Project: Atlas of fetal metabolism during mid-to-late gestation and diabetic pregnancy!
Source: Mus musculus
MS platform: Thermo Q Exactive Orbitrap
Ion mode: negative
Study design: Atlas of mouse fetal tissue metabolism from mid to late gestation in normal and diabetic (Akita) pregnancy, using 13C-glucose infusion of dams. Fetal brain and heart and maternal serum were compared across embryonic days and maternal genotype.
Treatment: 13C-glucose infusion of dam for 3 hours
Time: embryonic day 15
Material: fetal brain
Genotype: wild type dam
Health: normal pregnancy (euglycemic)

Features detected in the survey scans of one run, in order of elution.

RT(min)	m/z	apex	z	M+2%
12.41	852.2171	3.3e4	-	-
12.41	362.0173	3.0e4	-	-
12.41	501.0158	3.0e4	-	-
12.41	71.2368	2.9e4	-	-
12.41	346.0576	2.9e4	-	-
12.41	360.0419	2.8e4	-	-
12.41	185.0285	2.7e4	-	-
12.41	129.0275	2.7e4	-	-
12.41	510.5537	2.5e4	-	-
12.41	306.0641	2.5e4	-	-
12.41	687.0723	2.5e4	-	-
12.41	159.5472	2.3e4	-	-
12.41	213.0630	2.2e4	-	-
12.41	327.0845	2.0e4	-	-
12.41	783.0685	1.9e4	-	-
12.41	220.1460	1.9e4	-	-
12.41	126.0546	1.6e4	-	-
12.41	523.9929	1.5e4	-	-
12.41	127.0135	1.3e4	-	-
12.41	302.0169	1.3e4	-	-
12.41	281.2672	1.3e4	-	-
12.41	132.9658	1.1e4	-	-
12.47	342.0311	2.2e5	1	16
12.47	320.0461	2.0e5	-	-
12.47	364.0254	1.8e5	1	-
12.47	182.9353	1.1e5	-	-
12.47	364.0129	9.4e4	1	-
12.47	183.0304	8.0e4	-	-
12.47	320.0975	4.7e4	-	-
12.47	535.9943	3.5e4	-	-
12.47	380.0001	3.0e4	-	-
12.47	302.0366	2.9e4	-	-
12.47	159.5038	2.2e4	-	-
12.47	100.0390	1.8e4	-	-
12.47	157.0605	1.7e4	-	-
12.47	230.9854	1.4e4	-	-
12.47	169.0859	1.3e4	-	-
12.47	142.0860	1.1e4	-	-
12.52	182.9880	9.8e4	-	-
12.52	182.9555	7.7e4	-	-
12.52	815.2417	6.7e4	-	-
12.52	837.2224	4.3e4	-	-
12.52	302.1040	3.5e4	-	-
12.52	386.0071	3.5e4	-	-
12.52	379.9890	3.4e4	-	-
12.52	182.9471	2.4e4	-	-
12.52	441.0097	1.6e4	-	-
12.52	237.1335	1.5e4	-	-
12.52	158.1255	1.5e4	-	-
12.52	160.0239	1.3e4	-	-
12.52	100.0210	1.1e4	-	-
12.58	494.1726	1.7e5	1	6
12.58	516.1563	1.1e5	1	-
12.58	592.1497	3.3e4	-	-
12.58	385.9945	2.8e4	-	-
12.58	516.1396	2.4e4	-	-
12.58	173.0771	2.3e4	-	-
12.58	859.2013	1.9e4	-	-
12.58	173.0943	1.9e4	-	-
12.58	517.1418	1.3e4	-	-
12.58	186.9643	1.2e4	-	-
12.58	705.2604	1.1e4	-	-
12.64	272.8827	1.0e5	-	-
12.64	538.1388	4.8e4	-	-
12.64	668.2842	3.9e4	-	-
12.64	690.2670	3.0e4	-	-
12.64	184.9884	3.0e4	-	-
12.64	196.9022	2.9e4	-	-
12.64	173.1627	2.8e4	-	-
12.64	532.1184	2.0e4	-	-
12.64	173.1094	1.9e4	-	-
12.64	350.8597	1.9e4	-	-
12.64	166.0648	1.4e4	-	-
12.64	174.0395	1.1e4	-	-
12.69	131.0812	2.2e5	1	-
12.69	195.9047	1.3e5	-	-
12.69	369.1969	1.0e5	1	-
12.69	182.9910	8.8e4	-	-
12.69	347.2151	8.3e4	1	-
12.69	229.0610	6.7e4	-	-
12.69	271.0809	5.0e4	-	-
12.69	174.1006	5.0e4	-	-
12.69	178.0586	4.8e4	-	-
12.69	192.9104	4.1e4	-	-
12.69	182.9797	2.6e4	-	-
12.69	319.0625	2.6e4	-	-
12.69	156.0765	2.5e4	-	-
12.69	336.8976	2.5e4	-	-
12.69	369.1844	2.4e4	-	-
12.69	273.8826	2.3e4	-	-
12.69	290.8933	2.1e4	-	-
12.69	139.0057	1.8e4	-	-
12.69	391.1663	1.4e4	-	-
12.69	388.8909	1.4e4	-	-
12.69	521.3260	1.3e4	-	-
12.69	407.0476	1.2e4	-	-
12.69	445.1920	1.1e4	-	-
12.75	235.0780	7.9e4	-	-
12.75	213.0833	7.8e4	-	-
12.75	253.0760	6.0e4	-	-
12.75	293.0626	5.2e4	-	-
12.75	257.0861	5.0e4	-	-
12.75	384.1914	4.5e4	-	-
12.75	173.0422	3.5e4	-	-
12.75	411.0888	2.8e4	-	-
12.75	391.1790	2.7e4	-	-
12.75	211.0591	2.6e4	-	-
12.75	343.0625	2.5e4	-	-
12.75	362.1470	2.0e4	-	-
12.75	222.0837	1.6e4	-	-
12.75	251.0934	1.4e4	-	-
12.75	485.0247	1.1e4	-	-
12.75	240.8700	1.0e4	-	-
12.75	188.0918	1.0e4	-	-
12.80	182.8959	7.3e4	-	-
12.80	279.0681	5.1e4	-	-
12.80	154.0608	5.0e4	-	-
12.80	301.0500	4.7e4	-	-
12.80	295.0328	4.2e4	-	-
12.80	319.0479	2.5e4	-	-
12.80	315.0441	2.4e4	-	-
12.80	335.0254	1.9e4	-	-
12.80	295.0418	1.3e4	-	-
12.80	315.0318	1.2e4	-	-
12.80	293.0502	1.2e4	-	-
12.80	215.0808	1.1e4	-	-
12.86	94.9916	1.3e5	-	-
12.86	154.9460	1.2e5	-	-
12.86	232.9239	1.1e5	-	-
12.86	173.9563	1.0e5	1	-
12.86	174.9536	6.8e4	-	-
12.86	292.8908	1.4e4	-	-
12.86	137.0261	1.1e4	-	-
12.92	170.1002	1.4e4	-	-
12.92	234.9205	1.1e4	-	-
12.98	196.9090	1.0e4	-	-
13.03	198.9533	5.2e4	-	-
13.03	94.9692	1.8e4	-	-
13.03	307.0793	1.7e4	-	-
13.09	209.1009	7.6e4	-	-
13.09	112.9359	4.1e4	-	-
13.09	276.9316	3.4e4	-	-
13.09	227.0991	1.6e4	-	-
13.09	197.9570	1.3e4	-	-
13.09	315.0655	1.1e4	-	-
13.14	310.9015	2.3e4	-	-
13.14	249.0939	1.6e4	-	-
13.14	317.8730	1.6e4	-	-
13.14	293.0838	1.3e4	-	-
13.14	267.0919	1.1e4	-	-
13.14	275.9346	1.1e4	-	-
13.20	174.9458	2.9e4	-	-
13.20	243.0765	1.2e4	-	-
13.20	274.8798	1.0e4	-	-
13.25	449.1039	1.5e5	1	18
13.25	220.9353	2.6e4	-	-
13.25	471.0862	2.5e4	-	-
13.25	208.9337	2.0e4	-	-
13.25	328.0576	1.3e4	-	-
13.25	79.9556	1.1e4	-	-
13.31	258.9204	3.6e4	-	-
13.31	298.9128	3.2e4	1	-
13.31	224.0482	2.9e4	-	-
13.31	124.0060	2.7e4	-	-
13.31	308.0568	2.4e4	-	-
13.31	320.8953	1.6e4	-	-
13.31	233.9235	1.6e4	-	-
13.31	182.9262	1.5e4	-	-
13.31	297.9165	1.1e4	-	-
13.37	118.9502	4.0e4	-	-
13.37	155.9456	1.2e4	-	-
13.42	94.9818	1.9e4	-	-
13.42	95.0043	1.8e4	-	-
13.42	305.9937	1.4e4	-	-
13.48	250.0361	6.0e4	-	-
13.48	158.9428	4.2e4	-	-
13.48	132.9830	3.8e4	-	-
13.48	176.9409	3.6e4	-	-
13.48	192.9185	2.5e4	-	-
13.48	152.9257	2.2e4	-	-
13.48	152.9699	2.0e4	-	-
13.48	242.9131	1.0e4	-	-
13.54	74.9924	8.7e4	-	-
13.54	134.9596	5.7e4	-	-
13.54	158.9748	2.8e4	-	-
13.54	172.9753	2.2e4	-	-
13.54	136.9608	2.2e4	-	-
13.54	196.9276	1.7e4	-	-
13.54	258.8910	1.4e4	-	-
13.54	94.9823	1.0e4	-	-
13.60	183.0297	8.5e4	-	-
13.60	136.9482	3.4e4	-	-
13.60	194.9390	2.8e4	-	-
13.60	290.0163	1.6e4	-	-
13.60	76.9899	1.5e4	-	-
13.60	75.9932	1.3e4	-	-
13.60	286.0125	1.2e4	-	-
13.60	134.9805	1.1e4	-	-
13.60	180.9511	1.1e4	-	-
13.72	268.0706	3.1e4	-	-
13.78	94.9916	2.1e5	-	-
13.78	142.9618	2.4e4	-	-
13.78	184.9512	1.9e4	-	-
13.78	156.9384	1.6e4	-	-
13.84	260.8731	1.4e5	-	-
13.84	182.9550	5.7e4	-	-
13.84	282.8550	4.5e4	-	-
13.84	300.8528	2.6e4	-	-
13.84	378.8425	1.5e4	-	-
13.84	322.8474	1.5e4	-	-
13.84	280.8599	1.3e4	-	-
13.84	240.8952	1.3e4	-	-
13.84	276.8469	1.2e4	-	-
13.84	294.8487	1.1e4	-	-
13.90	118.9408	6.8e4	-	-
13.90	185.0250	2.1e4	-	-
13.90	278.8708	1.9e4	-	-
13.90	138.9309	1.9e4	-	-
13.90	94.9691	1.7e4	-	-
13.90	408.8994	1.5e4	-	-
13.90	146.9196	1.2e4	-	-
13.90	484.8783	1.1e4	-	-
13.96	182.9359	8.0e4	-	-
13.96	184.9324	2.6e4	-	-
13.96	172.9161	1.8e4	-	-
14.07	158.9241	1.1e5	-	-
14.07	340.8389	9.7e4	-	-
14.07	178.9141	3.3e4	-	-
14.07	358.8370	3.2e4	-	-
14.07	362.8212	3.2e4	-	-
14.07	380.8190	2.0e4	-	-
14.07	186.9032	1.4e4	-	-
14.07	83.9927	1.3e4	-	-
14.07	384.8029	1.1e4	-	-
14.14	182.8982	9.0e4	-	-
14.14	182.9563	6.1e4	-	-
14.14	94.9893	1.7e4	-	-
14.14	320.8614	1.1e4	-	-
14.20	297.1523	1.5e4	-	-
14.31	185.0272	2.8e4	-	-
14.31	325.1835	1.9e4	-	-
14.37	184.8913	1.7e4	-	-
14.43	168.9476	1.5e4	-	-
14.55	174.9401	1.4e4	-	-
14.61	420.8055	1.1e4	-	-
14.61	198.9484	1.1e4	-	-
14.67	398.8233	6.7e4	-	-
14.67	235.9528	5.9e4	-	-
14.67	209.8921	2.4e4	-	-
14.67	198.9078	1.2e4	-	-
14.67	430.8717	1.1e4	-	-
14.67	182.9436	1.1e4	-	-
14.73	388.8531	1.1e4	-	-
14.79	255.9180	1.3e4	-	-
14.85	406.9014	1.2e5	1	-
14.90	214.9328	2.3e4	-	-
14.90	414.8442	2.2e4	-	-
14.90	330.9211	1.6e4	-	-
14.96	94.9692	1.7e4	-	-
15.02	183.0297	8.4e4	-	-
15.02	314.8854	7.2e4	-	-
15.02	392.8626	2.8e4	-	-
15.02	251.9465	2.0e4	-	-
15.02	150.9367	1.7e4	-	-
15.08	184.8920	2.3e4	-	-
15.08	348.8604	1.4e4	-	-
15.08	328.8869	1.1e4	-	-
15.14	328.9243	1.7e5	-	-
15.14	173.9689	1.0e4	-	-
15.20	250.9471	2.0e5	-	-
15.20	154.9584	4.1e4	-	-
15.20	148.9605	3.9e4	-	-
15.20	182.9794	2.2e4	-	-
15.20	94.9547	1.8e4	-	-
15.20	143.9142	1.8e4	-	-
15.20	212.9494	1.6e4	-	-
15.20	315.8849	1.3e4	-	-
15.26	183.0271	7.8e4	-	-
15.26	188.9534	2.4e4	-	-
15.26	252.9432	2.0e4	-	-
15.26	152.9822	2.0e4	-	-
15.26	154.9710	1.4e4	-	-
15.26	270.8924	1.2e4	-	-
15.32	182.8962	7.5e4	-	-
15.32	329.9237	2.7e4	-	-
15.32	182.9979	2.5e4	-	-
15.32	190.9178	2.0e4	-	-
15.38	182.9874	6.2e4	-	-
15.38	372.8756	2.3e4	-	-
15.38	272.9161	1.3e4	-	-
15.38	94.9687	1.3e4	-	-
15.38	350.8936	1.2e4	-	-
15.38	174.9732	1.1e4	-	-
15.38	276.9256	1.1e4	-	-
15.43	156.9418	1.9e5	-	-
15.43	172.9691	1.8e5	-	-
15.43	206.0458	6.8e4	-	-
15.43	332.8956	3.4e4	-	-
15.43	238.9479	2.0e4	-	-
15.43	312.9096	1.5e4	-	-
15.43	322.8613	1.2e4	-	-
15.49	140.9642	1.6e5	1	-
15.49	336.8673	2.5e4	-	-
15.49	184.9861	2.4e4	-	-
15.49	215.0464	1.2e4	-	-
15.49	394.8586	1.2e4	-	-
15.55	256.8900	1.8e4	-	-
15.55	165.9421	1.8e4	-	-
15.55	232.9363	1.0e4	-	-
15.61	354.8779	5.1e4	-	-
15.61	280.9049	3.1e4	-	-
15.61	118.0077	1.3e4	-	-
15.67	189.9576	2.4e4	-	-
15.67	94.9689	1.6e4	-	-
15.67	436.8256	1.1e4	-	-
15.73	254.9185	1.2e5	-	-
15.73	182.9551	7.0e4	-	-
15.73	206.9364	3.0e4	-	-
15.73	276.9007	2.1e4	-	-
15.73	316.0440	1.1e4	-	-
15.79	182.8987	7.2e4	-	-
15.79	355.8772	1.1e4	-	-
15.85	180.9570	1.5e5	-	-
15.85	184.8954	2.1e4	-	-
15.85	234.9318	1.8e4	-	-
15.85	158.0809	1.5e4	-	-
15.85	300.9037	1.4e4	-	-
15.90	222.9142	1.5e5	-	-
15.90	182.9908	8.4e4	-	-
15.90	294.9109	3.8e4	-	-
15.90	114.9502	2.1e4	-	-
15.90	320.8902	1.5e4	-	-
15.96	272.0182	2.0e4	-	-
15.96	231.9143	1.4e4	-	-
15.96	282.9047	1.2e4	-	-
16.02	246.9292	1.4e5	-	-
16.02	376.8598	4.1e4	-	-
16.02	260.9230	2.0e4	-	-
16.02	181.9576	1.8e4	-	-
16.02	344.8522	1.7e4	-	-
16.02	224.9470	1.6e4	-	-
16.02	304.9197	1.4e4	-	-
16.08	194.9513	9.9e4	-	-
16.08	290.0287	3.5e4	-	-
16.08	192.9748	1.4e4	-	-
16.08	258.9473	1.3e4	-	-
16.08	412.8478	1.1e4	-	-
16.08	312.8752	1.0e4	-	-
16.14	346.8763	1.7e4	-	-
16.14	520.8083	1.5e4	-	-
16.14	156.9507	1.1e4	-	-
16.14	280.8973	1.1e4	-	-
16.14	206.9104	1.0e4	-	-
16.20	262.9074	5.2e4	-	-
16.20	224.9148	4.6e4	-	-
16.20	234.9441	4.2e4	-	-
16.20	227.9150	2.0e4	-	-
16.20	482.8241	1.5e4	-	-
16.20	271.9074	1.4e4	-	-
16.20	410.8232	1.4e4	-	-
16.26	312.0105	4.9e4	-	-
16.26	288.8861	4.1e4	-	-
16.26	306.8966	3.7e4	-	-
16.26	264.9078	3.1e4	-	-
16.26	184.9876	2.7e4	-	-
16.26	247.9113	2.5e4	-	-
16.26	248.9270	2.4e4	-	-
16.26	426.8540	2.1e4	-	-
16.26	342.8720	1.8e4	-	-
16.26	316.8926	1.7e4	-	-
16.26	330.9117	1.4e4	-	-
16.26	229.9501	1.3e4	-	-
16.26	295.9221	1.2e4	-	-
16.26	259.9190	1.1e4	-	-
16.31	200.9563	1.1e5	-	-
16.31	328.8783	9.6e4	-	-
16.31	266.9286	9.2e4	-	-
16.31	312.9011	8.5e4	1	-
16.31	394.8492	8.0e4	-	-
16.31	418.8652	5.3e4	-	-
16.31	352.8932	4.7e4	-	-
16.31	434.8415	4.5e4	-	-
16.31	239.9288	3.6e4	-	-
16.31	377.9820	3.5e4	-	-
16.31	378.8725	3.4e4	-	-
16.31	300.9160	3.4e4	-	-
16.31	448.8360	2.5e4	-	-
16.31	146.9647	2.4e4	-	-
16.31	238.9122	2.4e4	-	-
16.31	247.9298	2.2e4	-	-
16.31	330.8798	2.1e4	-	-
16.31	286.9219	2.0e4	-	-
16.31	300.8928	1.9e4	-	-
16.31	184.9513	1.9e4	-	-
16.31	417.9747	1.8e4	-	-
16.31	335.8822	1.7e4	-	-
16.31	333.8793	1.7e4	-	-
16.31	352.8630	1.7e4	-	-
16.31	386.8616	1.6e4	-	-
16.31	483.9458	1.5e4	-	-
